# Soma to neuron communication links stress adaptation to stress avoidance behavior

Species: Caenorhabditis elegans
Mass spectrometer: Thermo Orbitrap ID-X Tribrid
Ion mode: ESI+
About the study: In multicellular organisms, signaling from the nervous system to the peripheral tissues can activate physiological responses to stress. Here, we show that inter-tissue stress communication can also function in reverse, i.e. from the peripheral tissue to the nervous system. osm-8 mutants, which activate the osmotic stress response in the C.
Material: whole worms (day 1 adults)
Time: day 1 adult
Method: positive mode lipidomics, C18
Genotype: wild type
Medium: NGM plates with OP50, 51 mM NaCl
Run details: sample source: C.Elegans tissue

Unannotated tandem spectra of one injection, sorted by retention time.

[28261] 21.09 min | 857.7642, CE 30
121.1010 (580)
482.8338 (561)
589.5209 (831)
617.2092 (635)
655.1417 (670)
857.7582 (999)

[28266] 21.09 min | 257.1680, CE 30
64.9377 (182)
111.4309 (202)
218.5664 (242)
257.1675 (999)

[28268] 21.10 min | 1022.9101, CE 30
245.6796 (999)
469.1719 (881)
573.0015 (941)
781.8776 (938)

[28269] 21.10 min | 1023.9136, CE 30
128.1801 (818)
875.9812 (973)
978.2379 (999)

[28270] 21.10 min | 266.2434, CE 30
75.4027 (41)
100.5280 (47)
102.1275 (999)
116.1429 (51)

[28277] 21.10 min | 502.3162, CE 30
75.0781 (144)
88.1119 (999)
203.7769 (194)
254.9706 (172)
386.9304 (158)

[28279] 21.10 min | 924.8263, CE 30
129.0700 (845)
213.9479 (937)
477.6820 (977)
650.9471 (999)

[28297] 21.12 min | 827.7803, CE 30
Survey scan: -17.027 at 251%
95.0854 (873)
97.1016 (733)
109.1019 (546)
184.0735 (564)
282.8288 (458)
376.1666 (496)
539.4954 (620)
553.5109 (850)
554.5073 (672)
566.5248 (747)
567.5243 (701)
568.5304 (999)

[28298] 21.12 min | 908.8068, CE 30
102.1273 (999)
111.0951 (45)
167.1984 (47)
210.2076 (53)
346.7263 (49)
722.7420 (54)

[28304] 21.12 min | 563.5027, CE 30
63.9809 (255)
71.0858 (323)
88.1122 (405)
95.0853 (541)
102.1275 (273)
109.1016 (298)
111.1161 (387)
173.1984 (272)
228.8563 (261)
337.1762 (270)
563.5071 (999)

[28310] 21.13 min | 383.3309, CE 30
59.3543 (215)
70.8224 (207)
91.3145 (241)
96.6107 (219)
147.7785 (231)
167.0554 (203)
244.0819 (237)
383.3312 (999)

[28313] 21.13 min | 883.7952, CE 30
250.2541 (999)
405.3924 (850)

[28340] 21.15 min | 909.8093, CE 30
102.1275 (999)
441.3084 (153)
493.3176 (134)
629.2585 (140)

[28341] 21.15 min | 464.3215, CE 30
74.0963 (999)
83.0419 (411)
88.1119 (837)
102.1275 (374)

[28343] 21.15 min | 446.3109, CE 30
88.1118 (999)
137.9423 (555)
265.9509 (567)
306.8469 (605)

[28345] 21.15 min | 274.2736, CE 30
68.3601 (220)
83.7889 (276)
93.1735 (250)
112.7487 (284)
131.2747 (277)
138.7426 (308)
274.2740 (999)

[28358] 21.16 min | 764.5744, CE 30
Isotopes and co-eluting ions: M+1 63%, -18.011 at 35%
84.6105 (44)
102.1275 (999)
126.2100 (51)

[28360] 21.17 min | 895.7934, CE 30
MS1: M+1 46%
213.9944 (647)
223.2745 (667)
325.2722 (999)
497.9108 (637)
538.7860 (557)

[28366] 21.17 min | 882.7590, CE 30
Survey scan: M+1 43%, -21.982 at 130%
161.9454 (58)
167.9792 (61)
250.2533 (72)
580.5202 (67)
882.7577 (999)

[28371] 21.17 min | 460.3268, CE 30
88.1121 (775)
102.1276 (614)
119.0851 (999)
149.1703 (570)
159.0645 (760)
204.9234 (484)

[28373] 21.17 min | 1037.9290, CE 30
173.3633 (977)
601.8940 (999)

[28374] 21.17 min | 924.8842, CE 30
102.1274 (999)
134.4706 (415)
148.5112 (441)
179.1359 (467)

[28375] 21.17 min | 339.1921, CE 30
57.0685 (250)
102.1277 (999)
125.8826 (221)
336.0158 (245)

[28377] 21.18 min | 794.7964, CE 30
158.1469 (604)
164.0430 (674)
184.0735 (999)
396.3805 (655)

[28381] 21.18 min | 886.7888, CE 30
95.0854 (828)
109.1016 (546)
121.1011 (340)
123.1167 (388)
274.9325 (304)
498.9534 (301)
545.0223 (310)
587.5094 (394)
589.5200 (404)
603.5314 (608)
886.7974 (999)

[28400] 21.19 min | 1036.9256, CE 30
196.2395 (751)
321.0450 (999)
454.2274 (759)
1003.7430 (885)

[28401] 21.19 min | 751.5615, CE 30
88.1117 (999)
141.5469 (184)
283.2626 (290)
717.8630 (192)

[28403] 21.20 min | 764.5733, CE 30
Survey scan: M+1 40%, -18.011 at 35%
102.1274 (999)
103.1311 (96)
116.7672 (88)
401.5990 (108)
440.2318 (114)

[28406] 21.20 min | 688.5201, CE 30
88.1128 (337)
89.0599 (999)
101.1211 (339)
133.0859 (990)
365.0959 (297)
491.1941 (269)

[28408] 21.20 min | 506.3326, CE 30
59.5481 (475)
61.6171 (457)
88.1119 (999)
90.8060 (452)
91.9951 (546)
158.1299 (453)
212.5991 (468)

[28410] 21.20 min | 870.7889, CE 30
203.9690 (550)
270.0006 (581)
299.0184 (602)
382.9414 (526)
585.4933 (999)
603.5358 (989)

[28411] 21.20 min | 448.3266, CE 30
54.9175 (402)
66.6919 (451)
71.5521 (362)
88.1119 (999)
99.4448 (402)
102.1280 (440)

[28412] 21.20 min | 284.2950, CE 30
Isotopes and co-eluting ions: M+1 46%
50.4699 (212)
111.0717 (211)
114.6984 (243)
182.5184 (228)
276.5590 (238)
284.2953 (999)

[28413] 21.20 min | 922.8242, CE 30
102.1273 (999)
178.0964 (131)
311.0239 (107)

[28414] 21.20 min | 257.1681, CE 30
74.0134 (260)
257.1685 (999)

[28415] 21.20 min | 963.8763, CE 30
102.1274 (999)
103.1310 (269)
103.8637 (109)
459.8672 (137)

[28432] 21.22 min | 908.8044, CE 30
95.0854 (672)
100.9762 (999)
102.1278 (614)
142.8346 (549)
339.2926 (703)
339.3434 (487)
408.2657 (585)
612.5078 (684)
623.5074 (680)
626.5217 (847)
639.5356 (785)
640.5360 (644)

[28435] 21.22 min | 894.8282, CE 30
95.0856 (272)
97.1010 (476)
109.1009 (535)
265.2502 (313)
580.5273 (422)
592.5394 (500)
593.5450 (999)
594.5447 (713)
605.5370 (450)
606.5464 (477)
871.5392 (342)

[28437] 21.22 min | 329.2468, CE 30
79.6896 (159)
90.1847 (153)
102.1273 (999)

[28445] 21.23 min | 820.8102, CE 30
102.1275 (401)
146.0214 (333)
184.0744 (999)

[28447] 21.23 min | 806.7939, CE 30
88.1119 (584)
184.0731 (999)
194.9010 (378)
320.2590 (317)

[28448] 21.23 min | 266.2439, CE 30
61.7599 (32)
64.1711 (26)
101.5773 (27)
102.1274 (999)
109.9337 (31)
111.7392 (32)
116.1434 (64)
144.2083 (29)
204.6272 (32)

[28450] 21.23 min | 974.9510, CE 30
102.1274 (999)
103.1312 (26)

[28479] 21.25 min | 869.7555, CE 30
136.8658 (130)
289.7202 (170)
315.9893 (137)
869.7628 (999)

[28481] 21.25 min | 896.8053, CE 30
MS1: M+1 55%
262.0251 (416)
288.1105 (425)
351.7149 (413)
611.4982 (683)
612.5125 (999)

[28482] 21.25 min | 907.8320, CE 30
95.0854 (793)
97.1011 (481)
100.8643 (455)
109.1011 (723)
592.5318 (396)
593.5359 (749)
606.5466 (546)
607.5482 (579)
611.5054 (406)
618.5598 (469)
619.5613 (999)
620.5630 (573)
625.5161 (825)
886.7759 (377)

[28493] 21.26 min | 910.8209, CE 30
95.0849 (376)
170.0363 (274)
200.0434 (265)
429.3816 (269)
478.4431 (263)
591.5712 (999)
625.5231 (954)

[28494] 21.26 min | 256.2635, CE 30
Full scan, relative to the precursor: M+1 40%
161.8441 (109)
256.2633 (999)

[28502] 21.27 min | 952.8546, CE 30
102.1274 (999)
125.1130 (665)
173.7864 (648)
209.9435 (639)
366.7424 (732)
581.5640 (924)

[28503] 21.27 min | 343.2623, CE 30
58.6261 (182)
65.3585 (175)
102.1275 (999)
108.6149 (172)
139.6882 (157)
143.6404 (164)

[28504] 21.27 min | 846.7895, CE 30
95.0854 (500)
110.9592 (473)
114.4090 (440)
116.7596 (519)
120.1835 (483)
184.4716 (515)
400.4978 (471)
561.4840 (999)

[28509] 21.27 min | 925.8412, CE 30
97.1013 (612)
108.9688 (485)
115.9149 (544)
440.7523 (592)
925.8281 (999)

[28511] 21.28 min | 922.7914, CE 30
102.1276 (478)
258.8910 (53)
270.1086 (59)
617.5430 (65)
626.5189 (64)
640.5365 (91)
922.7883 (999)

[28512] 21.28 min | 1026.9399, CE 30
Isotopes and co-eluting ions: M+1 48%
136.5056 (987)
207.4456 (999)
222.8211 (944)
293.8047 (991)

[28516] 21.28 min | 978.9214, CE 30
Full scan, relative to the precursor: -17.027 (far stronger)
102.1278 (999)
103.1307 (388)
106.2708 (244)
148.2176 (216)
174.4611 (240)
217.4874 (233)

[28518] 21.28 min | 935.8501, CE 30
102.1278 (999)
175.0923 (221)
216.2497 (191)
237.8632 (205)
434.1629 (212)
878.8059 (236)

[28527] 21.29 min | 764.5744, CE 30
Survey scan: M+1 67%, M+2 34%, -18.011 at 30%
91.9862 (41)
102.1275 (999)
373.6617 (40)
429.8721 (37)
435.2161 (40)
726.8181 (47)
738.8439 (42)

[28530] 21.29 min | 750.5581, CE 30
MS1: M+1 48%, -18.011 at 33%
88.1119 (999)
192.0448 (65)
280.8940 (63)
483.5243 (71)

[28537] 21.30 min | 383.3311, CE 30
222.8437 (213)
260.8484 (299)
263.8496 (263)
303.1016 (219)
383.3312 (999)

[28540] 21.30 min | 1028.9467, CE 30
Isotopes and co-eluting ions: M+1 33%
149.8114 (821)
353.0107 (842)
401.7091 (999)
831.3400 (939)

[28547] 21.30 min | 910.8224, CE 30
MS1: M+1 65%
109.1014 (562)
132.9938 (591)
133.0077 (575)
366.0698 (539)
489.1992 (586)
522.9719 (714)
589.5488 (723)
627.5314 (999)
735.9019 (592)

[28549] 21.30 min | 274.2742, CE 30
76.8194 (184)
80.5719 (210)
90.1828 (183)
160.6078 (175)
274.2734 (999)

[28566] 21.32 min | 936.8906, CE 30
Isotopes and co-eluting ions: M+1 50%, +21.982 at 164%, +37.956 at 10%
102.1273 (999)
133.4943 (194)
137.4750 (179)
724.0721 (203)

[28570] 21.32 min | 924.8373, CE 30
161.8769 (923)
165.8389 (899)
322.2829 (928)
700.0321 (933)
814.6931 (999)

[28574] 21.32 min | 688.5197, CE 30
89.0596 (739)
133.0860 (999)
160.1243 (224)
657.4797 (210)

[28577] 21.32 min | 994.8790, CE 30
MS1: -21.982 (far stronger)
150.4983 (997)
175.5872 (999)

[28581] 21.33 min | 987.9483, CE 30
106.2052 (890)
113.0650 (938)
174.5255 (881)
191.7223 (902)
366.1217 (982)
644.1795 (999)

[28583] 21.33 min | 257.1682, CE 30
207.0738 (124)
240.1914 (150)
257.1679 (999)

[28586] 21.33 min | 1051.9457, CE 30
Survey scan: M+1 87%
157.1018 (818)
179.8969 (831)
920.6326 (999)

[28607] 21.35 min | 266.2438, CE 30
79.9556 (24)
102.1274 (999)
116.1434 (27)
220.0548 (25)

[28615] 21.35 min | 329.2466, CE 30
88.1119 (351)
102.1275 (999)
173.1388 (164)
322.8730 (158)

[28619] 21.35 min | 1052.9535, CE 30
382.1266 (869)
489.8635 (803)
522.7064 (999)
689.3528 (834)

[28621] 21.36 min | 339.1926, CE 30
64.5676 (219)
79.8441 (182)
94.2323 (198)
102.1278 (999)
123.2215 (193)
262.9012 (239)

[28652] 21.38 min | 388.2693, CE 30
59.5071 (431)
82.6372 (385)
88.1120 (999)
96.3012 (368)
102.1280 (499)

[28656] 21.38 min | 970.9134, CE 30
102.1281 (514)
109.1012 (817)
121.1014 (482)
135.1171 (699)
342.9026 (503)
368.2214 (405)
421.4649 (449)
657.5795 (999)

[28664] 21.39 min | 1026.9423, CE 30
281.8878 (816)
390.8522 (726)
445.9553 (796)
890.1013 (999)

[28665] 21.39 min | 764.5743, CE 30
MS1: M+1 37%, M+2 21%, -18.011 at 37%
102.1275 (999)
111.0309 (26)
192.6975 (28)
597.0354 (30)

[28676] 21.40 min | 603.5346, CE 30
81.0698 (339)
83.0858 (258)
95.0857 (270)
97.1010 (229)
215.9352 (217)
444.4644 (182)
603.5379 (999)

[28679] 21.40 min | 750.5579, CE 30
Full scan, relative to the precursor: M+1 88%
88.1119 (999)
602.0530 (38)
704.3854 (41)

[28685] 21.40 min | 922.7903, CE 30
109.1009 (468)
131.9455 (357)
265.3277 (369)
289.2526 (353)
605.5449 (556)
606.5513 (779)
607.5498 (473)
620.5665 (592)
621.5686 (972)
622.5762 (999)
623.5750 (365)
634.5853 (485)
922.7939 (825)

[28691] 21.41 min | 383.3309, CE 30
166.4271 (233)
315.9755 (227)
383.3301 (999)

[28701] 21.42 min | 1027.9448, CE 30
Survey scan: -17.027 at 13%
109.7293 (972)
133.7117 (999)
236.9243 (982)
357.7051 (857)
431.9463 (853)

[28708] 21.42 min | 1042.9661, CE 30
257.7156 (919)
361.1036 (999)
536.2491 (821)
656.0839 (829)
735.5674 (768)
979.5404 (724)

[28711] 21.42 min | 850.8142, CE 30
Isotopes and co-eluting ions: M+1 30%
95.0854 (552)
112.8563 (280)
130.9723 (282)
549.4854 (699)
551.5024 (690)
563.5103 (408)
564.5115 (414)
565.5235 (999)
577.5216 (614)
591.5360 (807)

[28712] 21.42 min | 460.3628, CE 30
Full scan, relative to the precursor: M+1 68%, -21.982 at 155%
88.1118 (830)
107.8553 (310)
119.0854 (698)
159.0650 (999)
219.9118 (344)
383.3166 (840)

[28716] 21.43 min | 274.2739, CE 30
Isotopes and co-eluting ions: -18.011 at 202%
81.6316 (158)
86.0867 (194)
103.6362 (164)
212.3138 (178)
274.2739 (999)

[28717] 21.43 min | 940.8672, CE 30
139.3545 (999)
284.3080 (773)
363.9758 (848)
499.1668 (850)

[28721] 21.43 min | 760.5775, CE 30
89.0596 (999)
109.0902 (459)
271.3311 (467)
594.0621 (491)

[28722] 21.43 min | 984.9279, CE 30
103.1900 (958)
131.0856 (999)
475.7012 (958)

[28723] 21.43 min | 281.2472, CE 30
178.0374 (868)
211.1636 (999)
239.1332 (980)
248.8100 (999)

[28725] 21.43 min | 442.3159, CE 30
56.0573 (514)
88.1119 (999)
102.1275 (562)
265.2321 (545)
